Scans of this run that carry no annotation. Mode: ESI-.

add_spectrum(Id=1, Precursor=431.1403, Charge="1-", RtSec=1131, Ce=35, peak_list=[(161.0052, 999), (178.9465, 292), (341.0271, 254), (262.8411, 70), (280.7089, 44), (143.0448, 28), (323.0329, 24)])

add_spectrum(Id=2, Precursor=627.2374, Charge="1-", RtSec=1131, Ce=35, peak_list=[(609.3246, 999), (610.3203, 578), (481.2965, 257), (370.1994, 145), (224.0923, 97), (352.1036, 83), (611.3160, 82), (238.1217, 76), (255.1462, 70), (480.2884, 64)])

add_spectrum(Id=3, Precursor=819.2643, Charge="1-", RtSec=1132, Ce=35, peak_list=[(628.4813, 999), (627.4326, 741), (459.9367, 651), (802.4672, 328), (801.4019, 282)])

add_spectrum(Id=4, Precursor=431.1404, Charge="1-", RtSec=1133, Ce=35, peak_list=[(160.9726, 999), (341.0078, 345), (178.9117, 279), (262.7285, 60), (280.8839, 37), (142.9764, 30), (323.0779, 29)])

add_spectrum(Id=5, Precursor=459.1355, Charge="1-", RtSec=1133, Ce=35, peak_list=[(191.0389, 999), (441.0921, 663), (164.1639, 354), (354.9637, 220), (369.0241, 194), (415.2737, 193), (353.0034, 108), (412.0701, 75), (397.0508, 64), (164.9961, 58)])

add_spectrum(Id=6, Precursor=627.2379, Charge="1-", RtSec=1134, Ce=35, peak_list=[(609.3047, 999), (610.2883, 593), (481.2390, 242), (370.1872, 152), (352.1318, 95), (224.1530, 93), (611.2516, 84), (238.1044, 73), (480.2205, 65), (482.3370, 65)])

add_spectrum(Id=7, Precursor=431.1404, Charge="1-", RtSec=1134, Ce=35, peak_list=[(160.9269, 999), (340.9457, 385), (178.9646, 273), (162.0168, 113), (280.7952, 73), (341.9368, 56), (180.0310, 33), (263.0527, 29), (142.9844, 27), (328.0702, 26)])

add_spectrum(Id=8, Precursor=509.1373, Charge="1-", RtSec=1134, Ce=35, peak_list=[(166.9641, 999)])

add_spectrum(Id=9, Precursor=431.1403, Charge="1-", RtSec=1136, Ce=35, peak_list=[(160.9469, 999), (340.9757, 280), (179.0345, 279), (262.8405, 70), (143.0066, 36), (281.0262, 29), (323.0950, 21)])

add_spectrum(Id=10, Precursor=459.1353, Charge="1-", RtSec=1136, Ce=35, peak_list=[(440.8115, 999), (191.0061, 810), (164.0757, 490), (355.1579, 460), (397.0025, 288), (415.3144, 287), (423.4510, 282), (255.2383, 256), (325.9431, 248), (353.0497, 200)])

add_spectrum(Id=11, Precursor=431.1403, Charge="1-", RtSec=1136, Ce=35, peak_list=[(160.9235, 999), (341.0480, 410), (179.0148, 321), (280.7855, 66), (162.0288, 55), (262.9299, 47), (340.4182, 38), (143.0010, 33), (342.0040, 24), (262.2591, 20)])

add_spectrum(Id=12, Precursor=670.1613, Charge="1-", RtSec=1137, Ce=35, peak_list=[(328.1281, 999)])

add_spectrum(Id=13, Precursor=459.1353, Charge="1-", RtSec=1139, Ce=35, peak_list=[(164.0378, 999), (190.9833, 576), (397.1913, 519), (369.0296, 514), (362.9962, 306), (366.3317, 258), (340.9728, 212), (354.9220, 208), (441.0439, 143), (423.0717, 141)])

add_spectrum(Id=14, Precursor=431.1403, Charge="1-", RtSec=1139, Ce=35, peak_list=[(160.9581, 999), (340.9792, 386), (178.9714, 339), (162.0602, 132), (262.9266, 65), (342.0816, 62), (143.0258, 36), (179.9643, 32), (323.2031, 23)])

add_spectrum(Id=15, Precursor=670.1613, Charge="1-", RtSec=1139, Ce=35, peak_list=[(328.1335, 999)])

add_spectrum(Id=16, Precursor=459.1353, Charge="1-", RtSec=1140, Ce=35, peak_list=[(416.1442, 999), (356.0079, 549), (359.0159, 338), (442.2404, 338), (387.1735, 293), (313.1853, 257), (340.9820, 253), (327.3476, 231), (362.0478, 212), (220.1197, 178)])

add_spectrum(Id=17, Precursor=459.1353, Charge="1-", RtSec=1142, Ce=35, peak_list=[(329.3528, 999), (415.8573, 201), (371.0023, 198), (441.9460, 124), (321.1804, 99), (133.9180, 96), (279.2493, 88), (356.1461, 59)])

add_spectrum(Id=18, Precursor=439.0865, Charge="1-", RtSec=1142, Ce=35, peak_list=[(421.4970, 999), (160.9609, 760), (379.1424, 568), (393.1671, 532), (420.2273, 497), (403.1319, 418), (349.3183, 410), (259.1048, 352), (341.0711, 336), (335.2700, 281)])

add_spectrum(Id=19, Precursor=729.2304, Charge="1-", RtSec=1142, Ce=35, peak_list=[(698.6634, 999), (699.4948, 638), (710.3851, 367), (553.4929, 363), (495.5107, 232), (385.1862, 146), (681.3298, 142), (630.4457, 117), (711.1761, 110), (386.9550, 100)])

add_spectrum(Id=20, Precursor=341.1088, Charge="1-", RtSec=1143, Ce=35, peak_list=[(160.9597, 999), (323.1839, 946), (241.0449, 533), (295.1949, 514), (237.1079, 419), (225.2615, 344), (167.1969, 316), (314.1331, 199), (265.0448, 163), (305.1313, 141)])

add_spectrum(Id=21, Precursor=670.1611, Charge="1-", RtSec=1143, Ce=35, peak_list=[(328.2207, 999)])

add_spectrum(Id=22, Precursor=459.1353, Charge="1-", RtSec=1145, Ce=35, peak_list=[(442.1355, 999), (178.9540, 874), (415.4853, 805), (443.5023, 757), (365.2164, 657), (203.1756, 536), (332.1273, 394), (416.1840, 344), (271.1019, 200)])

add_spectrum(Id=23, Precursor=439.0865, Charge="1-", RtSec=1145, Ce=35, peak_list=[(420.9378, 999), (161.0268, 766), (379.0705, 581), (403.0900, 268), (349.0952, 255), (340.8337, 234), (348.2177, 204), (393.0349, 193), (395.0086, 169), (402.3780, 138)])

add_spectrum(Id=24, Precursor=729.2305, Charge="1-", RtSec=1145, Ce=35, peak_list=[(698.3393, 999), (386.9975, 275), (621.8470, 222), (669.3514, 199), (385.0676, 162), (500.2036, 155), (699.6130, 150), (368.1710, 139), (709.3605, 104), (686.2493, 94)])

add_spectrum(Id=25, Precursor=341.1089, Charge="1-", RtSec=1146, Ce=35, peak_list=[(161.0238, 999), (240.9284, 500), (178.8721, 240), (100.9608, 174), (185.0238, 89), (212.8952, 86), (167.0671, 78), (306.9641, 78), (305.0864, 73), (112.9669, 70)])

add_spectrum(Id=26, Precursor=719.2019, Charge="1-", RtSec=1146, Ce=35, peak_list=[(527.3664, 999), (674.2820, 563), (701.4056, 496), (683.1649, 336), (681.0137, 326), (603.1453, 294), (345.0995, 187), (377.0552, 180), (437.3037, 179), (620.3591, 162)])

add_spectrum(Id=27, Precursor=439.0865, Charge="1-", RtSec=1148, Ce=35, peak_list=[(421.2080, 999), (379.0396, 995), (161.1426, 784), (374.3333, 592), (178.9125, 572), (402.9264, 548), (349.1431, 434), (277.2281, 344), (341.3277, 311), (231.1602, 237)])

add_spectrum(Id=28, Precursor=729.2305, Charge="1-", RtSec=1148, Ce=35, peak_list=[(698.6260, 999), (708.4447, 236), (387.1185, 219), (640.9949, 143), (611.1130, 139), (711.5231, 116), (483.9818, 115), (718.5274, 111), (582.6565, 58), (680.5515, 47)])

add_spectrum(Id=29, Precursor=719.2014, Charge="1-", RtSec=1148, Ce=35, peak_list=[(681.4072, 999), (701.4946, 777), (377.1786, 651), (658.9500, 357), (601.2204, 320), (628.9604, 113)])

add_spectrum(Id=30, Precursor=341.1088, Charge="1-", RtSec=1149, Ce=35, peak_list=[(161.0545, 999), (240.9510, 734), (323.1185, 427), (266.1408, 279), (107.0504, 103), (281.0851, 97), (113.0129, 94), (305.1843, 83), (243.1025, 79), (297.3572, 79)])

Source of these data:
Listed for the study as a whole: food metagenome, blank sample
MS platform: LTQ-FT (Thermo Fisher Scientific)
Run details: food: Yogurt; organism: food metagenome
Project: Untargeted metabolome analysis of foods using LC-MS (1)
